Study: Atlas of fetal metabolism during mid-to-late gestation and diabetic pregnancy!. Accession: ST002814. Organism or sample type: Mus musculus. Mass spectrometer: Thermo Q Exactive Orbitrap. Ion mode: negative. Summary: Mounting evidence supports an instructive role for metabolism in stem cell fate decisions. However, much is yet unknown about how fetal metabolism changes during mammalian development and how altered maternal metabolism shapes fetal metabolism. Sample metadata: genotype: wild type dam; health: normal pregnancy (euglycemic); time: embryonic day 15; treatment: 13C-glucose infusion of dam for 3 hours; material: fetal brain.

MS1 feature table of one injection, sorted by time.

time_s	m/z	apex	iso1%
251	150.0216	5.8e4	-
251	433.0719	5.8e4	-
251	163.0387	4.9e4	-
251	164.1259	3.7e4	-
251	90.0302	3.6e4	-
251	377.1411	3.5e4	-
251	404.1296	3.5e4	-
251	166.0720	3.4e4	-
251	166.0294	3.2e4	-
251	336.8975	3.1e4	-
251	298.1592	2.5e4	-
251	470.0074	2.0e4	-
255	188.0507	1.9e5	-
255	71.0124	1.4e5	-
255	92.0388	1.0e5	-
255	350.1081	9.8e4	19
255	192.0647	9.3e4	-
255	115.0190	7.5e4	-
255	174.0394	4.7e4	-
255	355.0146	4.3e4	-
255	133.0299	4.3e4	-
255	334.0258	4.2e4	-
255	118.0292	3.6e4	-
255	110.0345	3.5e4	-
255	290.9991	3.3e4	-
255	435.0879	2.8e4	-
255	114.0228	2.6e4	-
255	183.0534	2.0e4	-
255	265.0435	1.9e4	-
258	91.0063	1.1e5	-
258	338.0360	1.1e5	-
258	233.0827	7.2e4	-
258	93.0339	6.5e4	-
258	328.0441	5.4e4	-
258	239.0390	4.7e4	-
258	269.9783	4.1e4	-
258	366.9619	4.0e4	-
258	99.0070	3.6e4	-
258	201.0564	3.6e4	-
258	410.1556	3.2e4	-
258	236.0929	3.2e4	-
258	219.0410	3.1e4	-
258	191.0700	2.5e4	-
258	137.0230	1.8e4	-
258	164.9538	1.7e4	-
261	90.0169	2.0e5	-
261	221.0112	1.8e5	-
261	270.9748	1.8e5	-
261	224.0213	1.7e5	-
261	90.0033	1.5e5	-
261	223.0383	1.4e5	-
261	217.0342	1.1e5	-
261	94.0486	1.1e5	-
261	287.9889	8.1e4	-
261	273.9849	6.5e4	-
261	157.0118	4.6e4	-
261	192.9969	4.2e4	-
261	162.0216	4.2e4	-
261	172.0602	4.2e4	-
261	130.0790	4.0e4	-
261	211.0075	3.3e4	-
261	188.0598	2.7e4	-
261	375.1583	2.6e4	-
261	235.0813	2.4e4	-
261	322.0760	2.4e4	-
261	166.0311	2.3e4	-
264	291.9953	1.2e5	-
264	92.0443	1.1e5	-
264	90.0287	1.0e5	-
264	306.0568	8.0e4	-
264	145.0127	3.6e4	-
264	279.0380	3.5e4	-
264	358.1496	3.2e4	-
264	89.0412	2.9e4	-
264	230.1136	2.9e4	-
264	240.1426	2.5e4	-
264	243.0865	2.4e4	-
264	210.0795	2.3e4	-
264	330.1296	2.1e4	-
264	288.0576	1.9e4	-
264	185.0443	1.9e4	-
264	174.9533	1.8e4	-
264	230.9853	1.6e4	-
267	89.0174	1.1e5	-
267	304.0516	8.5e4	-
267	149.0544	7.7e4	-
267	92.0197	7.2e4	-
267	130.0899	5.6e4	-
267	174.0759	5.3e4	-
267	154.9459	5.1e4	-
267	343.0622	4.9e4	-
267	387.0756	4.5e4	-
267	308.0724	4.3e4	-
267	374.1558	3.9e4	-
267	173.9562	3.8e4	-
267	130.1060	3.7e4	-
267	291.0886	3.4e4	-
267	226.0740	3.0e4	-
267	278.0697	2.9e4	-
267	78.9940	2.8e4	-
